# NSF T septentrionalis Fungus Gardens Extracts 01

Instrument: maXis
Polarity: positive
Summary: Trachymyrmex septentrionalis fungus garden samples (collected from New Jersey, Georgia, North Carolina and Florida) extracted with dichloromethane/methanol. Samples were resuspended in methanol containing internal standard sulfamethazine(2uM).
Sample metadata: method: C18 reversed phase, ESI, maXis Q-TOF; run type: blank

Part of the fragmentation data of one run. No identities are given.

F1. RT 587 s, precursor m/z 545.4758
#1 {545.4698, 9677}
#2 {543.5250, 1107}
#3 {543.4595, 9999}
#4 {542.4628, 3266}
#5 {494.4842, 1282}
#6 {421.3750, 932}
#7 {383.3482, 849}
#8 {350.2975, 950}
#9 {287.2461, 904}
#10 {275.1849, 913}
#11 {259.2109, 830}
#12 {232.1057, 895}
#13 {191.1770, 1005}
#14 {189.1689, 1282}

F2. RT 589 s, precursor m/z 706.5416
#1 {704.5964, 1846}
#2 {566.5154, 3198}
#3 {565.5207, 4362}
#4 {564.5129, 1116}
#5 {537.4857, 2124}
#6 {364.3512, 3776}
#7 {362.3630, 1059}
#8 {357.0699, 1123}
#9 {356.0677, 1037}
#10 {344.9703, 1073}
#11 {344.2068, 2431}
#12 {343.2021, 9999}
#13 {265.1578, 3376}
#14 {239.2401, 1481}

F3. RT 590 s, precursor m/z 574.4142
#1 {572.5089, 1339}
#2 {571.4863, 524}
#3 {500.4402, 393}
#4 {474.2768, 442}
#5 {342.2758, 401}
#6 {340.3144, 495}
#7 {324.2471, 385}
#8 {311.3112, 393}
#9 {309.2955, 2697}
#10 {308.2945, 9999}
#11 {296.3024, 426}
#12 {280.2858, 454}
#13 {245.2228, 585}
#14 {179.1816, 446}

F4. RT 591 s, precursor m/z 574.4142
#1 {572.6086, 597}
#2 {572.4849, 970}
#3 {571.4915, 769}
#4 {553.4490, 359}
#5 {456.3829, 327}
#6 {411.3024, 356}
#7 {318.2761, 388}
#8 {310.3130, 805}
#9 {309.2956, 2939}
#10 {308.2946, 9999}
#11 {296.2960, 410}
#12 {274.2352, 363}
#13 {219.1384, 395}
#14 {192.9785, 377}

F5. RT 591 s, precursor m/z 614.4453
#1 {612.5405, 1632}
#2 {612.4600, 1136}
#3 {611.5248, 1589}
#4 {611.3342, 1042}
#5 {445.3815, 1188}
#6 {364.3558, 2384}
#7 {363.3451, 3291}
#8 {362.3422, 9999}
#9 {355.0653, 1273}
#10 {336.3235, 1359}
#11 {308.2904, 2384}
#12 {300.0662, 1555}
#13 {299.0614, 3093}
#14 {225.0406, 1145}

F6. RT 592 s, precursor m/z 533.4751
#1 {533.4813, 9999}
#2 {531.4532, 9350}
#3 {531.3702, 788}
#4 {530.4676, 2196}
#5 {484.4875, 1523}
#6 {483.4833, 905}
#7 {481.4690, 859}
#8 {365.1733, 982}
#9 {309.1042, 1926}
#10 {282.2780, 1407}
#11 {254.0511, 773}
#12 {253.0375, 2135}
#13 {250.2565, 1059}
#14 {241.1487, 835}

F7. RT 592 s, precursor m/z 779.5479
#1 {777.6258, 834}
#2 {721.5224, 2190}
#3 {720.5166, 5248}
#4 {719.5151, 9999}
#5 {603.5319, 1211}
#6 {594.3780, 2151}
#7 {593.3878, 3852}
#8 {580.3614, 1395}
#9 {579.3563, 2668}
#10 {453.2171, 2101}
#11 {429.0900, 912}
#12 {357.0726, 895}
#13 {308.2982, 1907}
#14 {255.2073, 989}

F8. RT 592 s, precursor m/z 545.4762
#1 {545.4779, 9999}
#2 {543.4625, 6005}
#3 {542.4734, 1903}
#4 {542.4467, 2021}
#5 {528.4886, 649}
#6 {447.3805, 1102}
#7 {399.3979, 715}
#8 {356.3319, 689}
#9 {299.2713, 748}
#10 {289.2945, 689}
#11 {285.2516, 951}
#12 {273.2544, 1148}
#13 {217.1757, 879}
#14 {207.2076, 649}

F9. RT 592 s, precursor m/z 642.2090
#1 {640.5555, 1626}
#2 {364.3592, 4721}
#3 {359.0320, 3127}
#4 {357.0676, 2707}
#5 {356.0716, 3806}
#6 {355.0681, 9999}
#7 {336.3250, 1545}
#8 {299.0625, 5410}
#9 {285.0089, 5053}
#10 {238.0797, 2459}
#11 {237.0803, 7900}
#12 {225.0435, 2199}
#13 {223.0651, 3164}
#14 {201.0336, 2262}

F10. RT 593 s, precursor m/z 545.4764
#1 {545.4736, 9999}
#2 {543.4564, 8144}
#3 {542.4569, 1987}
#4 {524.4542, 771}
#5 {359.3773, 961}
#6 {341.3166, 1042}
#7 {334.3074, 911}
#8 {310.3146, 771}
#9 {267.1427, 862}
#10 {266.1984, 756}
#11 {235.1488, 739}
#12 {231.1274, 756}
#13 {213.1777, 771}
#14 {175.0591, 1018}

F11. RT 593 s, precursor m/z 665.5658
#1 {665.5659, 1462}
#2 {663.5493, 1300}
#3 {619.5598, 1258}
#4 {483.2711, 1726}
#5 {400.9856, 1432}
#6 {364.3521, 1411}
#7 {362.3443, 1665}
#8 {303.3081, 1258}
#9 {301.1575, 1472}
#10 {248.2048, 2295}
#11 {245.0920, 2588}
#12 {220.1783, 1949}
#13 {219.1735, 9999}
#14 {177.1285, 2416}

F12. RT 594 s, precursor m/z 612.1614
#1 {610.5778, 1553}
#2 {610.3370, 1506}
#3 {609.3481, 4299}
#4 {445.3606, 1772}
#5 {363.3455, 2409}
#6 {362.3401, 9999}
#7 {355.0716, 8827}
#8 {310.3067, 1924}
#9 {308.2935, 2885}
#10 {299.0610, 6337}
#11 {281.0514, 4194}
#12 {227.0279, 2317}
#13 {225.0483, 1437}
#14 {223.0642, 2317}
